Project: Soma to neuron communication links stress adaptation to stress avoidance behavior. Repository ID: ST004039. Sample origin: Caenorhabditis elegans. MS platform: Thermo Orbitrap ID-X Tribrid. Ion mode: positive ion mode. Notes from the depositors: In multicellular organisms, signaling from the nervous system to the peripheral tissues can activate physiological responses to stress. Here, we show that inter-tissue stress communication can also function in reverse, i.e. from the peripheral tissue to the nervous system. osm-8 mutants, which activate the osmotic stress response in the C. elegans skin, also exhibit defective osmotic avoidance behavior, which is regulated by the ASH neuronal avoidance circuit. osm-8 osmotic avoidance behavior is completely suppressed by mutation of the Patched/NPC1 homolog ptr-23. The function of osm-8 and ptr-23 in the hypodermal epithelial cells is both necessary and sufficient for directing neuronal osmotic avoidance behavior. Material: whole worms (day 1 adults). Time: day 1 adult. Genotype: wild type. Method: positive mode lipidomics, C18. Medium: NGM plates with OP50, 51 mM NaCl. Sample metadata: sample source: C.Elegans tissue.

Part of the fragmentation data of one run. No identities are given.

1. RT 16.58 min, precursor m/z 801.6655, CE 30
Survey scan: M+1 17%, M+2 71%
- 86.0965 <3>
- 184.0732 <100>
- 185.0771 <6>
- 238.2553 <2>
- 250.2527 <11>
- 251.2566 <5>
- 603.5891 <3>

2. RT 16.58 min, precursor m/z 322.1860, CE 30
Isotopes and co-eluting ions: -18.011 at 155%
- 55.1923 <93>
- 91.5291 <82>
- 108.1417 <79>
- 145.8120 <85>
- 178.3459 <100>

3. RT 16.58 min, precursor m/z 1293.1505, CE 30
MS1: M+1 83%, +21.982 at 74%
- 270.7072 <83>
- 513.5281 <80>
- 592.5600 <98>
- 739.8950 <100>

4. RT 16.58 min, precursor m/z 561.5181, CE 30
- 83.0494 <35>
- 147.8240 <30>
- 238.2529 <100>
- 250.2548 <45>
- 294.7978 <33>
- 373.9386 <33>

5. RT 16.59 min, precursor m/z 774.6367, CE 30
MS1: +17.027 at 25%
- 86.0964 <2>
- 184.0732 <100>

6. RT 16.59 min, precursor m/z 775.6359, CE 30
- 86.0963 <3>
- 184.0733 <100>

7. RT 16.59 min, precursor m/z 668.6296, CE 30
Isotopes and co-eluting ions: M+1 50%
- 273.4401 <100>
- 511.7465 <77>
- 515.5132 <88>

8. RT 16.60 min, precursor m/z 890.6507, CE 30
- 95.0855 <100>
- 107.9273 <52>
- 137.0873 <51>
- 158.2012 <64>
- 167.9296 <57>
- 242.9545 <53>

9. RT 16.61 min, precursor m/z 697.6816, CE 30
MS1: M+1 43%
- 88.1118 <100>
- 146.8492 <15>
- 147.1524 <13>
- 693.8647 <16>

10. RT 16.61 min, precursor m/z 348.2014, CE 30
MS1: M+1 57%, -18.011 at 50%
- 103.9341 <79>
- 130.0880 <81>
- 169.0855 <100>
- 293.1130 <100>

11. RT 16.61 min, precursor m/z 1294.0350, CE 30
- 156.1651 <91>
- 402.3032 <93>
- 582.4517 <99>
- 1016.8284 <100>
- 1124.3427 <96>

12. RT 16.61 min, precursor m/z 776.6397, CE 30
- 86.0964 <3>
- 184.0732 <100>
- 185.0765 <11>

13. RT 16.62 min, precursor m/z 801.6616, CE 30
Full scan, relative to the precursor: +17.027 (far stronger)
- 86.0965 <3>
- 184.0731 <100>
- 185.0768 <8>
- 186.0778 <3>

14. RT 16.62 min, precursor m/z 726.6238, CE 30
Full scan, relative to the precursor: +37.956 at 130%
- 125.8563 <100>
- 127.9873 <83>
- 410.3844 <92>
- 686.0136 <96>

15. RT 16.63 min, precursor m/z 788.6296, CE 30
- 86.0963 <3>
- 184.0732 <100>
- 185.0765 <9>
- 619.5654 <2>

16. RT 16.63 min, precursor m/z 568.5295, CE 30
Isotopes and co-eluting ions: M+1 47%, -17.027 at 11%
- 89.4531 <93>
- 119.5888 <100>
- 278.3716 <82>
- 419.8245 <92>
- 550.2103 <89>

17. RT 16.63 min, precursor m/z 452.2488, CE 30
- 89.0598 <69>
- 133.0861 <97>
- 137.1188 <63>
- 239.1496 <100>

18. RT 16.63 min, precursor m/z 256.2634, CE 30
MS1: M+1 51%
- 146.9366 <15>
- 207.9531 <13>
- 256.2640 <100>

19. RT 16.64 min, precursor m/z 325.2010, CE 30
- 51.6935 <61>
- 78.4489 <66>
- 94.6339 <80>
- 111.1173 <74>
- 121.1009 <100>
- 146.4798 <59>
- 158.2654 <79>

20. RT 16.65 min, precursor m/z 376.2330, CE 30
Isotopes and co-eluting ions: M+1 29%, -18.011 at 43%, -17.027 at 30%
- 51.3123 <82>
- 59.0598 <85>
- 64.4378 <74>
- 88.1122 <100>
- 273.1409 <80>

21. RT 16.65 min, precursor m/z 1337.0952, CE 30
- 255.1161 <97>
- 339.2901 <100>
- 594.8308 <99>
- 667.9634 <94>
- 742.6844 <90>
- 1253.4698 <98>

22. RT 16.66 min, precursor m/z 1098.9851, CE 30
- 125.6306 <88>
- 142.1542 <100>
- 191.0401 <80>

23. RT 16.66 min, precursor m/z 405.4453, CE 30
- 54.0120 <42>
- 57.0696 <58>
- 69.0701 <54>
- 83.0856 <73>
- 88.1117 <60>
- 97.1006 <100>
- 207.1636 <41>

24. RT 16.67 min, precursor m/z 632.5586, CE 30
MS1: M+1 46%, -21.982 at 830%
- 283.1415 <10>
- 312.1457 <8>
- 344.7516 <9>
- 632.5587 <100>

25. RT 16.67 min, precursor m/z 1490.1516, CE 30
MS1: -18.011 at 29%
- 184.0732 <12>
- 219.2301 <9>
- 248.0203 <7>
- 292.6968 <8>
- 339.2906 <48>
- 373.3673 <8>
- 392.2914 <11>
- 481.7928 <9>
- 619.5662 <100>

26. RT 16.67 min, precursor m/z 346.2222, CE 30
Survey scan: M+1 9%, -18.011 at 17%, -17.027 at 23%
- 57.5814 <80>
- 69.8719 <76>
- 88.1126 <91>
- 106.3408 <75>
- 146.2626 <100>
- 189.7971 <77>
- 298.2313 <83>

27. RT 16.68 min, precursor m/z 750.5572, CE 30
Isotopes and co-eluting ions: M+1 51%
- 88.1118 <100>
- 146.9814 <4>
- 415.8281 <3>
- 593.6854 <3>
- 626.5854 <11>
- 750.5662 <4>

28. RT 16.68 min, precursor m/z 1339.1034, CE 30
- 277.9020 <85>
- 300.7443 <80>
- 990.9243 <95>
- 1010.0573 <100>

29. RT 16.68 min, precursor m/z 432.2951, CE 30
- 88.1120 <100>
- 89.1151 <27>
- 119.0848 <33>
- 159.0658 <40>
- 215.1591 <31>
- 401.0548 <28>

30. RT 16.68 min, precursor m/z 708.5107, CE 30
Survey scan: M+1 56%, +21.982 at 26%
- 74.9263 <9>
- 77.9247 <8>
- 86.9515 <10>
- 115.8714 <10>
- 495.2633 <87>
- 551.3285 <100>
- 607.3903 <79>
- 663.4565 <37>
